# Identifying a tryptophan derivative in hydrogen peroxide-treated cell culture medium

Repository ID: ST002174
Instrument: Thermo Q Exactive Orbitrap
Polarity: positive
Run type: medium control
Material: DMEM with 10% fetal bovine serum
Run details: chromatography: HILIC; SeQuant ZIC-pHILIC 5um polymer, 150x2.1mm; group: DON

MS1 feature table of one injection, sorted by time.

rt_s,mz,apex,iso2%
434,203.081,1.0e5,-
434,186.123,5.3e4,-
434,81.045,4.8e4,-
434,213.093,3.8e4,-
434,387.152,3.2e4,-
434,175.086,2.8e4,-
436,236.123,5.9e4,-
436,125.038,3.4e4,-
436,176.084,3.2e4,-
437,343.189,1.4e5,-
437,144.102,1.1e5,-
437,168.032,1.0e5,-
437,285.216,8.2e4,-
437,252.101,7.1e4,-
437,141.123,6.6e4,-
437,213.094,6.3e4,-
437,342.169,5.7e4,-
437,282.216,5.4e4,-
437,236.148,4.4e4,-
437,329.141,4.2e4,-
437,326.191,3.6e4,-
437,130.086,3.4e4,-
437,190.014,3.3e4,-
437,293.127,3.1e4,-
439,86.111,3.2e5,-
439,176.065,2.9e5,-
439,134.108,1.5e5,-
439,94.066,1.3e5,-
439,194.084,9.4e4,-
439,263.195,5.3e4,-
439,416.259,5.0e4,-
439,172.039,4.8e4,-
439,102.072,4.3e4,-
439,444.403,3.4e4,-
439,122.096,3.3e4,-
439,111.044,3.2e4,-
439,120.044,3.0e4,-
439,282.154,2.9e4,-
440,139.148,2.4e5,-
440,139.088,1.9e5,-
440,212.149,1.4e5,-
440,188.139,1.2e5,-
440,154.083,1.2e5,-
440,133.127,4.5e4,-
440,364.151,3.6e4,-
440,350.206,2.9e4,-
440,456.881,2.9e4,-
440,628.314,2.8e4,-
440,432.237,2.7e4,-
441,139.149,3.0e5,-
441,173.128,2.8e5,-
441,231.073,2.4e5,-
441,212.151,1.8e5,-
441,136.075,1.4e5,-
441,156.076,1.1e5,23
441,131.992,7.2e4,-
441,180.145,6.5e4,-
441,183.082,4.9e4,-
441,285.177,4.7e4,-
441,146.060,4.7e4,-
441,463.159,4.2e4,-
441,137.112,4.2e4,-
441,253.055,3.9e4,-
441,253.226,3.4e4,-
441,142.086,3.1e4,-
441,478.863,2.7e4,-
443,192.065,2.4e5,-
443,91.107,1.5e5,-
443,131.682,3.7e4,-
443,178.107,3.5e4,-
443,132.523,3.5e4,-
443,228.122,2.6e4,-
444,139.089,2.9e5,-
444,210.095,1.9e5,-
444,133.076,9.3e4,-
444,92.094,8.5e4,-
444,140.125,7.0e4,-
444,146.081,5.6e4,-
444,284.122,3.4e4,-
444,328.086,2.8e4,-
445,131.074,9.2e4,-
445,431.182,3.4e4,-
445,227.186,3.1e4,-
445,138.122,3.0e4,-
445,131.685,2.8e4,-
445,327.007,2.5e4,-
445,220.094,2.5e4,-
446,240.206,1.6e5,-
446,86.053,9.6e4,-
446,86.140,8.9e4,-
446,139.029,8.6e4,-
446,139.208,7.9e4,-
446,183.185,6.8e4,-
446,334.092,5.8e4,-
446,131.918,5.3e4,-
446,212.262,3.7e4,-
446,135.109,2.9e4,-
446,137.082,2.9e4,-
446,131.128,2.6e4,-
446,174.131,2.5e4,-
448,132.073,2.9e5,-
448,175.010,5.7e4,-
448,259.103,3.7e4,-
448,386.097,2.6e4,-
448,226.179,2.6e4,-
449,172.073,3.0e5,-
449,102.067,2.2e5,-
449,136.063,1.1e5,-
449,318.124,1.1e5,-
449,84.045,1.0e5,-
449,262.140,7.5e4,-
449,340.106,5.8e4,-
449,171.076,4.6e4,-
449,127.074,4.4e4,-
449,305.050,3.3e4,-
450,121.072,2.5e5,-
450,191.079,1.7e5,-
450,312.110,9.4e4,-
450,144.065,4.9e4,-
450,129.105,2.7e4,-
453,291.069,1.9e5,-
453,76.076,7.0e4,-
453,153.028,7.0e4,-
453,219.076,5.0e4,-
453,307.043,4.7e4,-
453,194.055,3.7e4,-
454,125.071,5.6e4,-
454,261.086,5.3e4,-
454,204.086,5.1e4,-
454,205.126,4.5e4,-
454,238.006,2.8e4,-
455,259.987,5.2e4,-
456,131.020,9.2e4,-
456,238.089,3.8e4,-
458,163.073,1.5e5,-
458,168.089,1.2e5,-
458,123.056,5.6e4,-
458,130.967,5.1e4,-
458,198.075,4.4e4,-
459,86.111,2.7e5,-
459,162.076,2.2e5,-
459,269.087,2.0e5,-
459,319.054,6.9e4,-
459,89.071,3.6e4,-
459,168.025,3.6e4,-
459,266.087,3.4e4,-
459,400.181,3.4e4,-
459,123.941,3.3e4,-
460,190.083,6.9e4,-
460,127.061,5.9e4,-
460,209.051,4.8e4,-
462,112.051,1.6e5,-
462,190.107,1.5e5,-
462,274.070,6.1e4,-
462,133.071,5.1e4,-
462,145.133,4.8e4,-
462,200.048,3.2e4,-
462,141.066,3.0e4,-
462,280.075,2.7e4,-
462,132.520,2.5e4,-
463,86.082,2.3e5,-
463,225.029,1.3e5,-
463,86.140,7.5e4,-
463,140.081,6.2e4,-
463,258.093,5.4e4,-
463,138.122,5.3e4,-
463,122.096,3.2e4,-
463,131.685,2.7e4,-
464,86.083,3.3e5,-
464,265.063,1.6e5,-
464,92.127,1.5e5,-
464,184.002,8.7e4,-
464,301.150,5.9e4,-
464,82.066,5.6e4,-
464,217.096,5.1e4,-
464,86.126,4.3e4,-
464,404.031,3.5e4,-
464,87.115,3.1e4,-
465,416.259,9.0e4,-
465,194.084,7.9e4,-
465,148.993,5.2e4,-
465,277.921,5.0e4,-
465,184.063,4.8e4,-
465,467.187,4.0e4,-
465,129.066,3.6e4,-
465,127.062,3.1e4,-
465,91.114,2.8e4,-
465,226.193,2.6e4,-
467,210.078,2.3e5,-
467,118.063,1.5e5,-
467,212.037,1.5e5,-
467,212.149,1.3e5,-
467,192.944,1.1e5,-
467,80.050,9.8e4,-
467,74.087,7.9e4,-
467,370.232,7.5e4,-
467,348.160,6.3e4,-
467,155.154,5.2e4,-
467,137.112,4.6e4,-
467,423.276,4.1e4,-
467,161.101,3.5e4,-
467,350.206,3.3e4,-
467,270.213,3.2e4,-
467,228.122,3.1e4,-
467,625.006,3.1e4,-
467,438.241,2.9e4,-
467,133.842,2.8e4,-
468,173.128,1.9e5,-
468,118.109,1.5e5,-
468,154.083,1.4e5,-
468,343.188,1.4e5,-
468,285.177,7.1e4,-
468,115.076,6.2e4,-
468,180.145,5.2e4,-
468,130.086,5.1e4,-
468,153.071,4.5e4,-
468,342.169,4.3e4,-
468,97.065,4.1e4,-
468,364.138,3.7e4,-
468,304.247,3.3e4,-
468,119.083,3.1e4,-
468,628.322,2.9e4,-
469,91.107,2.5e5,-
469,132.047,8.2e4,-
469,263.196,8.0e4,-
469,262.128,7.6e4,-
469,236.123,6.0e4,-
469,408.222,5.2e4,-
469,432.237,4.8e4,-
469,213.093,4.1e4,-
469,132.208,3.4e4,-
469,227.181,3.3e4,-
469,132.080,3.2e4,-
469,461.626,2.6e4,-
471,194.084,8.7e4,-
471,261.042,3.9e4,-
471,124.041,3.4e4,-
471,320.242,3.2e4,-
471,366.186,3.2e4,-
471,904.783,3.1e4,-
471,293.127,2.8e4,-
471,87.109,2.7e4,-
472,139.149,3.2e5,-
472,92.095,1.1e5,-
472,286.152,1.1e5,-
472,123.056,6.2e4,-
472,302.095,5.4e4,-
472,252.101,5.4e4,-
472,257.073,3.6e4,-
472,122.071,3.3e4,-
472,353.427,3.2e4,-
472,258.109,3.0e4,-
472,514.311,2.7e4,-
472,461.620,2.5e4,-
473,176.065,1.2e5,-
473,326.191,2.8e4,-
473,367.149,2.6e4,-
475,139.089,1.7e5,-
475,212.039,1.6e5,-
475,148.060,1.2e5,-
475,118.063,1.1e5,-
475,197.164,7.0e4,-
475,117.102,6.3e4,-
475,308.134,4.3e4,-
475,294.598,3.6e4,-
475,295.128,3.5e4,-
475,183.083,2.8e4,-
476,150.025,2.8e5,-
476,127.073,2.7e5,-
476,302.120,2.2e5,-
476,73.077,8.7e4,-
476,178.107,4.3e4,-
476,295.096,3.0e4,-
476,262.141,2.9e4,-
476,149.082,2.8e4,-
476,87.056,2.6e4,-
476,136.087,2.6e4,-
477,150.091,3.0e5,-
477,115.087,9.6e4,-
477,121.040,7.1e4,-
477,139.079,5.1e4,-
477,261.143,5.0e4,-
477,161.092,4.8e4,-
477,178.054,4.1e4,-
477,157.064,3.9e4,-
477,166.097,2.9e4,-
477,134.031,2.8e4,-
479,194.022,1.2e5,-
479,166.107,1.0e5,-
479,155.965,9.5e4,-
479,138.019,8.7e4,-
479,149.958,8.5e4,-
479,133.004,8.3e4,-
479,156.177,6.8e4,-
479,150.158,6.1e4,-
479,144.102,4.9e4,-
479,93.045,3.9e4,-
479,157.078,3.5e4,-
479,126.066,3.5e4,-
479,202.118,2.6e4,-
481,102.055,2.7e5,-
481,151.058,1.2e5,-
481,154.072,8.7e4,-
481,87.027,8.3e4,-
481,172.040,4.9e4,-
481,367.159,4.5e4,-
481,108.060,4.5e4,-
481,153.057,3.6e4,-
481,421.148,3.1e4,-
482,107.066,2.8e5,-
482,137.045,2.0e5,-
482,157.071,1.8e5,-
482,140.044,1.7e5,-
482,200.035,1.6e5,-
482,205.151,5.9e4,-
482,361.145,4.7e4,-
482,206.094,4.5e4,-
482,228.035,4.2e4,-
482,188.118,3.5e4,-
482,207.103,3.1e4,-
482,240.028,3.0e4,-
484,88.091,2.6e5,-
484,91.040,1.2e5,-
484,133.059,7.3e4,-
484,170.060,3.3e4,-
484,160.108,3.1e4,-
485,243.052,1.7e5,12
485,184.071,1.3e5,-
485,118.065,9.7e4,-
485,159.091,9.3e4,-
485,133.072,5.2e4,-
485,111.059,4.8e4,-
485,234.049,4.0e4,-
485,165.095,3.7e4,-
485,409.186,3.6e4,-
485,147.983,3.3e4,-
485,89.071,2.7e4,-
486,146.060,1.7e5,-
486,249.060,1.3e5,-
486,155.054,1.1e5,-
486,132.081,6.8e4,-
486,157.097,5.9e4,-
486,416.184,4.5e4,-
486,130.050,4.1e4,-
486,157.064,3.9e4,-
486,259.020,3.3e4,-
486,234.014,3.1e4,-
486,270.057,3.0e4,-
486,276.071,3.0e4,-
486,269.023,2.7e4,-
486,162.112,2.7e4,-
486,91.055,2.7e4,-
486,253.006,2.6e4,-
486,240.142,2.5e4,-
487,144.081,8.1e4,-
487,145.013,3.0e4,-
489,227.113,1.1e5,-
489,88.121,9.2e4,-
489,88.031,8.1e4,-
489,299.163,5.2e4,-
489,272.125,5.1e4,-
489,157.060,4.0e4,-
489,157.078,3.1e4,-
489,144.950,3.0e4,-
489,157.097,2.9e4,-
489,322.186,2.9e4,-
490,70.066,1.9e5,-
490,232.094,1.4e5,-
490,89.073,7.7e4,-
490,288.154,4.6e4,-
492,88.091,2.9e5,-
492,233.914,8.4e4,-
492,148.097,6.4e4,-
492,205.045,4.6e4,-
492,315.157,2.9e4,-
492,124.041,2.9e4,-
493,88.062,1.8e5,-
493,84.081,5.8e4,-
493,225.195,3.3e4,-
494,138.055,8.5e4,-
494,191.102,5.4e4,-
496,204.086,1.0e5,-
496,222.097,4.6e4,-
499,244.078,1.4e5,-
499,137.116,3.2e4,-
499,266.074,3.2e4,-
499,331.233,2.6e4,-
500,112.051,2.6e5,-
500,187.107,1.8e5,-
500,221.091,8.2e4,-
500,173.042,6.9e4,-
500,144.096,3.1e4,-
500,258.119,2.8e4,-
503,206.115,3.1e4,-
504,244.092,1.7e5,-
506,237.086,1.0e5,-
506,90.056,5.4e4,-
506,126.055,3.7e4,-
508,257.123,7.7e4,-
510,217.118,1.6e5,-
